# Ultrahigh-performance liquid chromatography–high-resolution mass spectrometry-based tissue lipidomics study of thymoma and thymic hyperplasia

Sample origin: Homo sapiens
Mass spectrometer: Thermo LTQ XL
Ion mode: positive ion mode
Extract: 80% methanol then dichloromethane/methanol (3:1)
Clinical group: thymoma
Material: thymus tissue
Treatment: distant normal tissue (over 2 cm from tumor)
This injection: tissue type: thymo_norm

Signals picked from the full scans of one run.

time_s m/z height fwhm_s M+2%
35 409.162 5.3e5 4 8
35 555.228 3.2e5 5 -
35 290.269 1.9e5 5 -
35 633.238 1.9e5 6 -
35 497.233 8.5e4 5 -
36 530.233 2.9e6 6 3
36 425.136 1.4e6 3 -
36 693.295 1.9e5 5 -
36 588.237 1.4e5 6 -
36 617.243 1.0e5 8 -
36 811.306 8.5e4 3 -
36 404.207 3.0e6 5 2
36 632.255 1.4e6 7 5
36 437.192 7.4e5 4 -
36 235.123 6.5e5 5 -
36 387.180 3.0e5 5 -
36 255.149 2.7e5 5 -
36 221.107 2.7e5 4 -
36 488.299 1.0e5 8 -
37 453.167 2.6e6 5 3
37 839.339 3.8e5 4 16
37 195.091 1.1e5 4 -
37 724.279 8.8e4 11 -
38 432.238 1.3e7 8 2
38 362.326 1.0e6 6 -
38 867.371 6.5e5 5 11
38 621.275 3.8e5 6 7
38 962.368 9.1e4 13 26
39 318.300 6.6e6 7 1
39 460.269 6.2e6 10 2
39 415.211 1.5e6 7 1
39 646.270 2.7e5 8 9
39 846.439 1.2e5 5 16
39 619.258 9.7e4 10 -
40 274.274 3.3e7 7 1
40 688.478 1.4e6 5 4
40 269.165 8.7e5 5 -
40 871.327 4.4e5 6 13
41 437.176 3.9e6 6 2
41 230.248 7.1e5 6 -
41 564.193 3.1e5 5 28
41 644.450 1.5e5 5 -
42 706.270 3.7e5 7 -
42 286.310 8.5e4 6 -
43 436.268 4.0e5 4 -
43 413.175 2.1e5 4 -
43 723.295 1.6e5 6 -
44 708.287 2.4e6 5 6
44 220.112 5.8e5 4 -
44 272.259 4.3e5 4 -
45 616.177 3.5e6 7 4
45 302.305 1.8e6 5 -
45 104.106 5.8e5 7 -
45 346.331 5.8e5 5 -
45 614.179 1.1e5 5 -
45 676.232 1.0e5 5 -
45 206.096 9.4e4 4 -
46 500.276 6.9e5 4 -
46 797.313 4.3e5 4 -
46 528.217 2.5e5 4 -
47 443.673 2.1e5 6 -
47 279.159 1.3e5 5 -
47 532.382 1.1e5 4 -
48 400.168 8.8e5 4 -
48 488.357 2.4e5 4 -
48 476.276 2.4e5 4 -
48 568.338 1.9e5 5 -
48 380.279 1.7e5 4 -
48 296.258 1.1e5 5 -
48 352.248 9.3e4 4 -
49 526.292 4.6e6 5 -
49 799.331 4.2e6 5 10
49 368.425 9.8e5 4 -
49 400.305 4.3e5 4 -
49 444.331 4.0e5 4 -
49 389.111 3.5e5 4 -
49 406.138 1.9e5 4 -
50 478.314 3.9e5 4 -
50 356.279 2.2e5 4 -
50 1027.577 2.1e5 4 -
50 524.274 1.5e5 5 24
50 494.323 1.4e5 5 -
50 502.272 1.0e5 5 -
51 544.339 4.3e6 5 -
51 452.276 1.8e5 6 -
51 1045.623 8.9e4 4 22
51 502.293 1.9e7 6 4
51 520.339 7.3e6 6 3
51 1003.579 1.0e6 4 11
51 1021.624 1.6e5 5 17
52 979.580 1.4e6 4 8
52 284.331 1.3e5 4 -
52 374.362 1.2e5 5 -
52 890.369 1.1e5 6 21
52 997.623 1.1e5 5 -
52 570.354 1.1e5 6 -
53 478.293 1.5e7 6 3
53 528.307 1.6e6 7 2
53 330.337 1.1e6 5 -
53 955.578 4.8e5 4 9
